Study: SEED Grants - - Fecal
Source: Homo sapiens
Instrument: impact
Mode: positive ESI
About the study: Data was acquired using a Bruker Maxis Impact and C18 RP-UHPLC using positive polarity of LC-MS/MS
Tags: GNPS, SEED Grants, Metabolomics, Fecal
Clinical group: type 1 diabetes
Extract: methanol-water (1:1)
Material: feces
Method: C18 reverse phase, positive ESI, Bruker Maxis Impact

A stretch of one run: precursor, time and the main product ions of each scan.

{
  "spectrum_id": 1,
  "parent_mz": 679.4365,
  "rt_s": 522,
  "msms": [[679.4394, 100], [677.4558, 17], [676.4968, 4], [676.4524, 7], [675.9467, 6], [366.1419, 10], [365.1387, 64], [338.1105, 10], [337.1063, 30], [294.2407, 3]]
}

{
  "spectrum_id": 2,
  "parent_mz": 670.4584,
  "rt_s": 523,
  "msms": [[670.4571, 100], [668.5122, 2], [668.4548, 3], [667.4979, 5], [667.4569, 5], [667.3878, 2], [266.1198, 3], [265.1173, 29], [221.1280, 3], [149.0598, 2]]
}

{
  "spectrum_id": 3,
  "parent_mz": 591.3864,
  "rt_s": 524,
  "msms": [[591.3890, 100], [589.5773, 2], [589.4332, 14], [589.4037, 12], [588.9002, 2], [588.5767, 4], [588.4249, 7], [588.3753, 4], [587.8998, 2], [279.2342, 2]]
}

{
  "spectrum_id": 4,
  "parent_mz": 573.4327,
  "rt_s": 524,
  "msms": [[573.4346, 100], [571.4139, 7], [571.3000, 2], [570.4182, 2], [553.3752, 1], [365.1366, 4], [338.1141, 1], [337.1041, 4], [261.1099, 2], [135.1194, 2]]
}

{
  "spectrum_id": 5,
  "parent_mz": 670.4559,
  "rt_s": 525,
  "msms": [[670.4570, 100], [668.4357, 1], [667.5030, 2], [667.4263, 1], [447.2906, 1], [389.2532, 1], [265.1181, 3], [175.1346, 1], [149.0587, 1], [117.0919, 1]]
}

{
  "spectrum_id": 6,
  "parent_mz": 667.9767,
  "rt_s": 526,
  "msms": [[666.4388, 36], [665.4245, 100], [664.4741, 29], [563.3702, 22], [447.2937, 32], [389.2494, 33], [265.1189, 20], [233.1723, 20], [175.1337, 34], [117.0932, 24]]
}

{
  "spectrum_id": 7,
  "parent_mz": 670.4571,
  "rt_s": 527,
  "msms": [[670.4577, 100], [667.5104, 1], [667.4531, 1], [621.4233, 1], [505.3365, 1], [447.2926, 1], [389.2505, 1], [265.1184, 1], [149.0604, 1], [117.0917, 2]]
}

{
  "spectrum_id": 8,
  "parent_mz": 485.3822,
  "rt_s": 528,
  "msms": [[485.3831, 100], [483.3581, 3], [483.3126, 2], [482.3677, 2], [469.3690, 5], [360.8463, 2], [322.8657, 2], [151.1135, 2]]
}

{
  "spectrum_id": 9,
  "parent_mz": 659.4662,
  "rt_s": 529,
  "msms": [[659.4636, 35], [657.4874, 100], [621.4197, 18], [563.3767, 20], [505.3347, 16], [447.2943, 30], [389.2526, 40], [313.2000, 16], [305.1608, 38], [157.1026, 16]]
}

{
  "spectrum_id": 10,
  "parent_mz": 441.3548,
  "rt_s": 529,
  "msms": [[441.3570, 100], [439.3536, 4]]
}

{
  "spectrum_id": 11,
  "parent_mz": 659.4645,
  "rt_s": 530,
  "msms": [[657.4860, 100], [657.4190, 34], [621.4161, 16], [563.3735, 15], [505.3372, 28], [447.2935, 17], [389.2541, 26], [305.1574, 33], [233.1756, 15], [117.0915, 33]]
}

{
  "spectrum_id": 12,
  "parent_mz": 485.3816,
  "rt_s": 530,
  "msms": [[485.3816, 100], [483.3659, 5], [482.3656, 2], [437.3428, 2]]
}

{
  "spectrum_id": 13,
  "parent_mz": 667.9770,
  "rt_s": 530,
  "msms": [[666.4538, 68], [665.4818, 100], [665.4274, 71], [664.4647, 68], [505.3293, 45], [447.2889, 51], [389.2511, 53], [331.2080, 38], [175.1333, 50], [117.0924, 83]]
}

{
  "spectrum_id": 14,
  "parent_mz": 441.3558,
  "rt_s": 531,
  "msms": [[441.3557, 100], [439.3551, 3], [438.3456, 9]]
}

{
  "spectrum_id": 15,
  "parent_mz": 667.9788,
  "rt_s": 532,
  "msms": [[666.4343, 34], [665.4887, 100], [665.4204, 67], [664.4585, 46], [563.3700, 27], [460.3285, 32], [459.3234, 48], [447.2894, 29], [389.2528, 38], [117.0916, 47]]
}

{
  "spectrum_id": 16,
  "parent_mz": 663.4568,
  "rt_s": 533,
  "msms": [[663.4574, 62], [661.4459, 34], [421.3307, 25], [404.3263, 28], [403.3221, 98], [334.2483, 33], [333.2416, 100], [317.2493, 22], [279.2313, 22], [243.1349, 66]]
}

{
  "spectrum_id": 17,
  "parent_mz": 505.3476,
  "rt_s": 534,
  "msms": [[505.3484, 100], [503.3336, 53], [503.2155, 2], [502.3471, 5], [463.3538, 3], [461.3281, 5], [249.1048, 3]]
}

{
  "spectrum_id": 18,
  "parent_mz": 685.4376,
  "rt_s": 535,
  "msms": [[685.4371, 39], [266.1186, 13], [265.1171, 100], [221.1255, 16]]
}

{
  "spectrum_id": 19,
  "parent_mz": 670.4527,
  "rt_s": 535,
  "msms": [[670.4543, 100], [668.4498, 6], [667.9440, 4], [667.4805, 6], [667.4129, 5], [667.0784, 3], [460.3230, 2], [459.3253, 5], [365.1374, 2], [143.1072, 4]]
}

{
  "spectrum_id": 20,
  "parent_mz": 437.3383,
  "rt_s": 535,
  "msms": [[437.3393, 100], [435.2692, 11], [287.2382, 5], [184.8893, 9]]
}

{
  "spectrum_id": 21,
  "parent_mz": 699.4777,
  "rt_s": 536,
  "msms": [[699.4752, 100], [697.9637, 2], [697.4598, 5], [696.9520, 1], [696.4526, 3], [563.3723, 1], [459.3286, 1], [349.1829, 4], [279.1295, 3], [117.0915, 2]]
}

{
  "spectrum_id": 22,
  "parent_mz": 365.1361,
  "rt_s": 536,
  "msms": [[365.1363, 100], [243.1004, 7], [158.9639, 13], [105.0339, 4], [90.9771, 15]]
}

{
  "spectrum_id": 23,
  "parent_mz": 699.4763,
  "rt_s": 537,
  "msms": [[699.4752, 100], [697.9669, 2], [697.4572, 3], [696.9544, 1], [349.1817, 1], [233.1747, 1], [226.9531, 1], [186.1225, 1], [175.1336, 1], [117.0911, 1]]
}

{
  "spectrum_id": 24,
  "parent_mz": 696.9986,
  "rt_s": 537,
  "msms": [[695.4518, 43], [694.4535, 81], [693.4496, 100], [621.4096, 25], [563.3659, 29], [505.3344, 40], [389.2534, 34], [349.1809, 48], [279.1311, 30], [117.0907, 47]]
}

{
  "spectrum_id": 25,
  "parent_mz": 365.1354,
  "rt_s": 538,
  "msms": [[365.1358, 100], [243.0994, 6], [226.9502, 4], [184.8873, 3], [158.9646, 9], [105.0333, 3], [90.9768, 17]]
}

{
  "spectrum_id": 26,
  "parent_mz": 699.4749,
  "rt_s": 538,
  "msms": [[699.4752, 100], [697.4608, 1], [696.4595, 1], [679.4570, 1], [563.3713, 1], [447.2937, 1], [389.2519, 1], [279.1302, 1], [175.1341, 1], [117.0910, 1]]
}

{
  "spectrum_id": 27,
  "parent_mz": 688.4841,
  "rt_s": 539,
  "msms": [[686.9512, 23], [686.4449, 93], [685.5184, 18], [685.4387, 100], [505.3316, 12], [267.0797, 30], [265.1156, 91], [221.1287, 17], [175.1339, 11], [117.0919, 19]]
}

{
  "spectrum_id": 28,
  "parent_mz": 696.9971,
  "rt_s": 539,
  "msms": [[695.4733, 44], [694.4555, 88], [693.4517, 100], [563.3735, 72], [505.3360, 47], [447.2914, 63], [389.2477, 80], [186.1247, 41], [175.1319, 49], [117.0912, 49]]
}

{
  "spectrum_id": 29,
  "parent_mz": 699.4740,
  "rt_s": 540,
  "msms": [[699.4750, 100], [697.4580, 1], [679.4581, 1], [621.4145, 1], [563.3714, 1], [505.3352, 1], [447.2897, 1], [389.2507, 1], [175.1331, 1], [117.0914, 1]]
}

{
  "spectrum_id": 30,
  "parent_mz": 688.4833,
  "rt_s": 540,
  "msms": [[686.9500, 35], [686.5228, 35], [686.4501, 78], [685.5209, 100], [685.4396, 30], [505.3407, 18], [447.2925, 17], [389.2505, 21], [265.1153, 26], [117.0908, 21]]
}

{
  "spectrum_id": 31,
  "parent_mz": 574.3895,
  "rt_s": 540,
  "msms": [[574.3867, 90], [572.4185, 57], [571.4158, 100], [365.1369, 12], [337.1037, 15], [279.2312, 5], [277.2213, 4], [261.1103, 8]]
}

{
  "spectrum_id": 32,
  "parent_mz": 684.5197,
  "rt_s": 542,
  "msms": [[684.5172, 100], [681.4667, 7], [505.3322, 10], [447.2926, 10], [389.2471, 10], [367.1437, 7], [366.1409, 7], [265.1193, 9], [175.1324, 8], [117.0911, 9]]
}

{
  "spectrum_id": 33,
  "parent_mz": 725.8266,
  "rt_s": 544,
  "msms": [[725.8309, 100], [723.4883, 16], [723.3947, 8], [723.1343, 10], [722.7990, 9], [722.4827, 5], [678.2296, 5], [677.2247, 12], [621.3244, 8], [117.0915, 5]]
}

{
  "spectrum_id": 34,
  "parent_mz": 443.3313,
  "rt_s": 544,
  "msms": [[443.3331, 100], [441.3567, 6], [441.3199, 10], [440.3508, 11], [259.0340, 5], [179.0661, 5]]
}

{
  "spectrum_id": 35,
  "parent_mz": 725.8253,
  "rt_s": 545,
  "msms": [[725.8295, 100], [723.4686, 10], [723.3868, 7], [723.1339, 9], [722.7979, 7], [678.2292, 6], [677.2253, 13], [655.2419, 7], [345.1174, 5], [333.1182, 8]]
}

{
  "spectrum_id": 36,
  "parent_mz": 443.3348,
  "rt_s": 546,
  "msms": [[443.3307, 100], [441.3256, 5], [440.3546, 5], [389.1662, 5], [233.0782, 4]]
}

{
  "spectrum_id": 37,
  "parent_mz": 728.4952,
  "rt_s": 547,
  "msms": [[728.4920, 100], [726.8333, 14], [726.4975, 31], [726.1607, 72], [725.9731, 4], [725.8266, 93], [725.4915, 87], [724.9594, 8]]
}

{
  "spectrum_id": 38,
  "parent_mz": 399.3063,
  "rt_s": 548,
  "msms": [[399.3072, 100], [397.3267, 2], [337.1058, 6], [184.8872, 2]]
}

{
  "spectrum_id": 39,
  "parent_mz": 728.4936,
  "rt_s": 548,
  "msms": [[728.4926, 100], [726.8285, 5], [726.4930, 17], [726.1615, 35], [725.8268, 46], [725.4908, 39], [724.9600, 4]]
}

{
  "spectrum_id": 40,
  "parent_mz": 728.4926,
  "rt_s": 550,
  "msms": [[728.4922, 100], [726.8289, 3], [726.4974, 9], [726.1614, 15], [725.8265, 21], [725.4905, 19], [724.9579, 2], [563.3721, 1], [447.2901, 1], [117.0905, 1]]
}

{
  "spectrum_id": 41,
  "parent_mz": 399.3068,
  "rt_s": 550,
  "msms": [[399.3067, 100], [397.3214, 3], [337.1104, 3], [261.1071, 2], [163.0749, 3]]
}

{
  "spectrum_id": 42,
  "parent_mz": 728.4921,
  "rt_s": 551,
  "msms": [[728.4929, 100], [726.8301, 2], [726.4951, 5], [726.1614, 9], [725.8271, 13], [725.4913, 10], [724.9659, 1], [563.3763, 1], [505.3293, 1], [447.2909, 1]]
}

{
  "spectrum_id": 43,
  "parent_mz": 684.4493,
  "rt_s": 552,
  "msms": [[684.4492, 100], [682.4575, 7], [681.9284, 3], [681.4410, 15], [680.9457, 13], [661.9525, 4], [661.4531, 4], [648.4338, 3], [367.1425, 4], [366.1372, 9]]
}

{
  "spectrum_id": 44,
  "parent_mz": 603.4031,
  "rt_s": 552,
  "msms": [[603.4048, 100], [601.4041, 31], [601.0543, 5], [600.8941, 4], [600.7168, 4], [600.4580, 10], [600.3832, 5], [600.0711, 4], [473.2975, 5], [365.1296, 6]]
}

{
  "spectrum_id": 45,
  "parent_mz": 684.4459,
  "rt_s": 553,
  "msms": [[684.4476, 100], [682.4976, 5], [682.4086, 5], [681.4408, 12], [680.9348, 19], [664.4261, 4], [661.4385, 8], [367.1349, 4], [366.1368, 6], [365.1334, 5]]
}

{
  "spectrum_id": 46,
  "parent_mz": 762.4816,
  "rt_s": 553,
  "msms": [[760.5511, 6], [759.5445, 7], [759.4963, 4], [730.4937, 5], [729.9951, 12], [729.4933, 43], [728.9931, 84], [728.4913, 100], [184.0712, 6]]
}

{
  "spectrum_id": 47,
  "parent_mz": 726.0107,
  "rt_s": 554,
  "msms": [[724.4570, 76], [723.4885, 48], [679.4586, 44], [621.4139, 58], [563.3722, 62], [505.3278, 60], [447.2898, 58], [389.2448, 80], [337.1025, 100], [117.0906, 64]]
}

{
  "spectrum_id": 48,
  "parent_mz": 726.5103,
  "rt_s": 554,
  "msms": [[679.4532, 56], [621.4133, 51], [563.3694, 76], [505.3298, 70], [447.2843, 77], [389.2493, 93], [337.1030, 100], [186.1243, 54], [175.1320, 55], [117.0906, 62]]
}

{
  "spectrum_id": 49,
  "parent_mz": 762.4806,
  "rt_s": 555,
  "msms": [[760.5694, 5], [759.5473, 14], [729.9977, 17], [729.4978, 43], [728.9947, 82], [728.4900, 100], [337.1014, 9], [184.0734, 13]]
}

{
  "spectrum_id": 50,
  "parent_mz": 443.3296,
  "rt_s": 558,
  "msms": [[443.3298, 100], [441.3153, 5], [259.0371, 6], [240.9201, 4]]
}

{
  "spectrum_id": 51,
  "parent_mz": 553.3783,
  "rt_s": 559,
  "msms": [[553.3783, 100], [551.6432, 2], [551.3262, 4], [550.6257, 8], [550.3679, 5], [322.8673, 3], [226.9482, 3], [216.9224, 2], [142.9370, 2]]
}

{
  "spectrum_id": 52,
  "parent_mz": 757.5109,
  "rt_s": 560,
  "msms": [[757.5105, 100], [755.5684, 2], [755.5065, 2], [754.5397, 1], [754.4682, 1], [753.9650, 1], [621.4105, 1], [447.2810, 1], [389.2506, 1], [184.0728, 1]]
}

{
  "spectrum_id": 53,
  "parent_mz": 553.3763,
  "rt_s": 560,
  "msms": [[553.3762, 100], [551.6227, 6], [551.3492, 6], [550.6172, 3], [382.8438, 3], [226.9516, 4]]
}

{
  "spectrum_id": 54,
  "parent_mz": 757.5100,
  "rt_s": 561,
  "msms": [[757.5099, 100], [755.5506, 1], [737.4891, 1], [621.4178, 1], [563.3694, 1], [505.3287, 1], [447.2912, 1], [389.2481, 1], [175.1291, 1], [117.0905, 1]]
}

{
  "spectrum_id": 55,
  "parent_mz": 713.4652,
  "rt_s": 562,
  "msms": [[713.4667, 100], [711.4691, 3], [710.4478, 3], [709.9611, 3], [690.9709, 5], [690.4550, 4], [438.2881, 2], [399.2076, 3], [389.2455, 2], [313.1929, 3]]
}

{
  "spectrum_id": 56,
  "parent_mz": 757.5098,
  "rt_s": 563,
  "msms": [[757.5095, 100], [755.5462, 1], [737.4888, 1], [621.4105, 1], [563.3718, 1], [505.3258, 1], [447.2874, 1], [389.2453, 1], [186.1243, 1], [117.0890, 1]]
}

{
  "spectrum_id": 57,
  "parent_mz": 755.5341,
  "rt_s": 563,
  "msms": [[737.4889, 58], [679.4478, 79], [621.4107, 89], [563.3646, 79], [505.3259, 100], [447.2868, 100], [389.2474, 68], [186.1219, 73], [175.1326, 86], [117.0911, 78]]
}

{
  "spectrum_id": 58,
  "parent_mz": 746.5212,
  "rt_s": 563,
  "msms": [[726.8256, 17], [726.4926, 47], [726.1550, 81], [725.8277, 100], [725.4894, 95], [713.4633, 15], [505.3285, 28], [447.2891, 31], [389.2475, 25], [117.0906, 23]]
}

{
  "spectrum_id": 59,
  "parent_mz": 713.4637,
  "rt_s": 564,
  "msms": [[713.4633, 100], [711.5233, 7], [711.4694, 6], [711.3943, 4], [710.4623, 5], [643.4202, 4], [467.3085, 6], [438.2815, 5], [399.2169, 4], [117.0879, 5]]
}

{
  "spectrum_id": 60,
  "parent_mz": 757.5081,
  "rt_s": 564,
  "msms": [[757.5085, 100], [679.4504, 1], [621.4108, 1], [563.3698, 1], [505.3273, 1], [447.2886, 1], [389.2460, 1], [175.1313, 1], [117.0896, 1]]
}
